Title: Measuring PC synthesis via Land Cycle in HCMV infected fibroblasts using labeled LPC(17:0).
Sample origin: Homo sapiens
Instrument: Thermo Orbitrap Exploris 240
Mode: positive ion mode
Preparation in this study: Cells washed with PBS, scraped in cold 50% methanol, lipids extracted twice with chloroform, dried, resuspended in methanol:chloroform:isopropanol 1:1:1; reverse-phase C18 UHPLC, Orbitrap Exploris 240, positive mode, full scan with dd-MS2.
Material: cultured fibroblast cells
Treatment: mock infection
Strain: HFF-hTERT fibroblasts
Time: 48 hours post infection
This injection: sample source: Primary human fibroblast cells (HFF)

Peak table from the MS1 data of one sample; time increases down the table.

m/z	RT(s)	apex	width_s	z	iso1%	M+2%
996.328	605	6.0e4	2	-	-	-
731.616	606	3.4e5	5	1	47	16
728.667	606	1.8e5	6	1	15	-
796.738	606	1.8e5	5	1	46	-
769.710	606	1.1e5	5	-	-	-
537.488	606	9.3e4	7	1	40	-
995.330	606	5.1e4	3	-	-	-
747.589	606	5.1e4	4	-	-	-
383.331	607	1.0e5	4	-	-	-
632.537	607	7.1e4	4	-	-	-
1443.006	607	5.7e4	12	1	91	-
1128.315	608	4.1e5	4	1	98	86
604.603	608	6.5e4	4	-	-	-
630.618	611	3.4e5	5	1	54	-
900.741	613	1.8e5	24	1	61	28
1419.006	613	1.2e5	12	1	94	46
1423.961	613	8.4e4	11	1	74	46
1470.024	614	5.3e4	15	-	-	-
613.555	616	6.1e4	3	-	-	-
731.616	617	7.1e5	5	1	46	15
768.707	617	2.7e5	7	1	52	14
537.488	617	1.7e5	5	1	38	-
663.628	617	1.5e5	4	1	59	-
703.620	617	1.0e5	4	1	58	-
808.738	617	8.2e4	5	1	40	-
753.670	617	6.8e4	4	-	-	-
796.738	618	3.3e5	7	1	67	15
747.589	618	1.2e5	4	1	50	-
698.665	618	1.1e5	5	1	48	-
782.759	618	8.9e4	5	1	74	-
702.543	618	7.8e4	7	1	67	-
579.402	618	6.9e4	120	-	-	-
912.764	618	6.8e4	19	-	-	-
926.756	618	6.0e4	16	1	72	-
565.519	618	5.7e4	4	-	-	-
1449.977	619	1.2e5	9	1	75	-
1471.959	619	5.3e4	7	1	77	95
1445.022	620	1.9e5	12	1	88	-
1427.995	621	6.3e4	7	1	80	-
752.558	623	8.1e4	7	-	-	-
1433.022	623	5.0e4	7	1	70	-
501.500	624	6.8e4	3	-	-	-
1030.780	624	6.6e4	7	1	61	-
752.676	624	5.2e4	14	-	-	-
479.519	625	1.2e5	4	1	31	-
1202.334	626	3.7e5	4	1	112	-
724.527	626	6.0e4	6	1	41	-
1471.037	628	1.3e5	12	1	75	-
1476.996	628	9.0e4	10	-	-	-
655.566	628	1.2e5	4	1	41	-
738.660	628	5.3e4	5	-	-	-
812.654	629	2.2e5	5	1	52	23
896.748	629	1.7e5	4	1	63	29
795.627	629	8.1e4	4	1	60	-
817.609	629	5.6e4	3	-	-	-
1475.991	631	7.3e4	15	-	-	-
914.779	631	6.7e4	25	-	-	-
402.208	632	5.3e4	80	-	-	-
1447.037	633	2.3e5	10	1	94	37
681.581	633	1.5e5	5	1	48	-
1451.992	634	1.2e5	11	1	105	54
610.410	634	7.3e4	38	1	33	-
1497.052	634	5.9e4	13	-	-	-
1430.010	635	8.6e4	11	1	49	37
1473.975	635	7.6e4	9	1	74	-
915.783	635	5.0e4	25	-	-	-
660.569	636	1.9e5	5	1	52	33
838.785	637	3.6e5	6	1	61	-
759.647	637	1.6e5	5	-	-	-
632.634	637	1.3e5	6	1	32	-
744.663	637	1.3e5	4	-	-	-
435.322	637	5.3e4	26	-	-	-
666.528	637	5.2e4	3	-	-	-
1473.053	641	1.5e5	10	1	107	-
1478.009	642	9.9e4	11	1	78	-
890.779	642	5.5e4	6	-	-	-
1276.353	643	3.6e5	5	1	100	-
759.646	645	2.8e5	5	1	59	14
824.769	645	1.8e5	7	1	45	12
796.738	645	1.4e5	6	1	47	-
775.620	645	5.2e4	5	-	-	-
740.676	647	1.6e5	9	1	53	-
546.360	651	6.6e4	53	-	-	-
892.737	654	2.9e5	7	1	66	-
976.832	654	1.5e5	5	1	64	-
766.691	654	1.4e5	7	1	51	-
850.785	654	9.7e4	7	1	63	-
897.693	654	7.5e4	6	1	70	-
1480.023	655	6.7e4	12	1	83	-
1475.067	656	9.8e4	9	1	85	35
877.804	659	6.4e4	13	-	-	-
1350.372	660	2.3e5	4	1	134	-
792.707	660	1.3e5	11	1	42	-
876.800	661	1.4e5	11	-	-	-
492.426	665	5.7e4	20	-	-	-
780.707	666	1.0e5	8	1	55	-
864.800	666	7.6e4	10	1	66	-
952.832	667	7.7e4	6	-	-	-
902.816	668	9.9e4	28	1	60	-
818.722	668	8.9e4	18	1	67	-
787.691	668	6.7e4	5	-	-	-
915.682	670	1.5e5	6	1	62	-
950.816	670	7.2e4	12	1	68	-
977.835	670	5.0e4	12	-	-	-
899.708	671	6.0e5	5	1	58	21
964.831	671	2.5e5	5	1	68	-
936.800	671	1.7e5	6	1	86	29
921.764	671	9.5e4	5	-	-	-
782.722	672	5.2e5	12	1	54	14
866.816	672	3.0e5	5	1	56	21
787.678	672	1.4e5	5	1	42	-
441.298	672	6.0e4	137	-	-	-
806.722	673	8.8e4	9	1	54	-
922.764	674	2.1e5	6	1	68	18
907.727	674	1.7e5	4	1	60	18
936.779	674	7.6e4	5	1	73	-
885.672	674	5.0e5	4	1	68	19
863.690	674	5.0e5	4	1	62	26
768.707	674	4.9e5	5	1	47	11
950.795	674	3.3e5	5	1	63	25
852.800	674	3.1e5	6	1	52	19
844.738	674	1.3e5	7	-	-	-
901.646	674	1.1e5	5	1	63	-
773.662	674	9.3e4	4	1	71	-
1424.391	676	2.0e5	4	1	139	-
720.665	677	1.6e5	5	1	51	-
641.526	677	9.9e4	5	1	53	-
636.571	677	7.8e4	4	-	-	-
369.352	678	1.9e5	6	-	-	-
617.526	678	1.1e5	4	1	28	-
381.298	679	6.0e4	117	-	-	-
799.678	680	2.1e5	6	1	52	16
815.651	680	5.3e4	5	-	-	-
349.295	680	5.2e4	42	-	-	-
878.816	681	5.1e5	7	1	67	18
865.803	681	8.1e4	5	-	-	-
836.769	681	6.8e4	7	1	65	-
868.738	682	1.7e5	6	1	54	-
864.800	682	8.1e4	7	-	-	-
875.708	684	3.7e5	6	1	53	17
573.440	684	5.4e4	68	-	-	-
832.738	684	5.1e4	15	1	83	-
940.829	684	1.3e5	14	1	74	-
891.682	684	9.0e4	6	1	77	-
912.800	685	7.6e4	7	1	79	-
484.155	685	5.1e4	21	-	-	-
904.831	686	6.2e5	7	1	65	22
825.693	686	2.9e5	7	1	43	19
862.785	686	1.0e5	7	1	58	-
845.741	686	7.6e4	19	-	-	-
718.530	686	6.6e4	21	-	-	-
890.816	687	1.3e5	7	1	80	-
923.779	688	3.6e5	6	1	51	18
952.831	688	2.3e5	11	1	67	-
968.769	688	1.1e5	5	1	71	-
842.670	688	5.1e4	7	-	-	-
938.815	688	6.4e5	6	1	68	-
917.698	688	5.5e5	6	1	77	18
866.816	688	1.6e5	7	1	83	-
910.784	688	7.6e4	6	1	64	-
969.712	688	6.8e4	9	1	70	-
451.361	688	6.6e4	55	-	-	-
986.701	688	5.8e4	7	-	-	-
772.273	689	4.9e4	51	-	-	-
730.649	690	2.3e5	4	1	43	-
758.680	690	2.1e5	5	1	57	-
770.679	690	9.7e4	5	-	-	-
715.613	690	7.3e4	5	1	47	-
429.240	690	6.4e4	8	-	-	-
1026.960	690	5.9e4	4	-	-	-
744.665	690	5.3e4	3	-	-	-
209.117	691	4.9e5	11	-	-	-
709.531	691	2.5e5	4	1	42	-
551.371	691	5.8e4	15	-	-	-
924.836	692	1.2e5	8	1	70	27
563.413	692	5.4e4	23	-	-	-
930.847	693	5.0e5	12	1	68	24
892.831	693	3.0e5	7	1	49	-
1498.409	693	1.6e5	4	1	143	-
916.831	693	1.2e5	11	1	46	-
1004.863	693	1.1e5	8	1	55	-
944.769	693	9.4e4	5	1	43	-
888.801	693	6.5e4	18	1	67	-
1025.957	693	5.5e4	8	-	-	-
808.738	693	3.1e5	7	1	60	-
851.709	693	2.3e5	10	1	47	18
631.542	693	9.4e4	4	1	59	-
920.768	694	2.0e5	7	1	62	-
813.695	694	8.1e4	7	1	68	-
484.275	694	5.1e4	21	-	-	-
925.724	695	6.1e4	7	-	-	-
638.587	696	2.8e5	5	1	52	-
708.665	696	1.4e5	4	1	44	-
659.516	696	1.4e5	5	1	66	-
680.634	696	8.5e4	3	-	-	-
724.527	696	6.8e4	8	1	61	-
502.293	696	6.4e4	12	-	-	-
1132.863	696	5.1e4	10	1	81	-
669.558	697	3.3e5	8	1	59	16
664.602	697	3.2e5	9	1	54	-
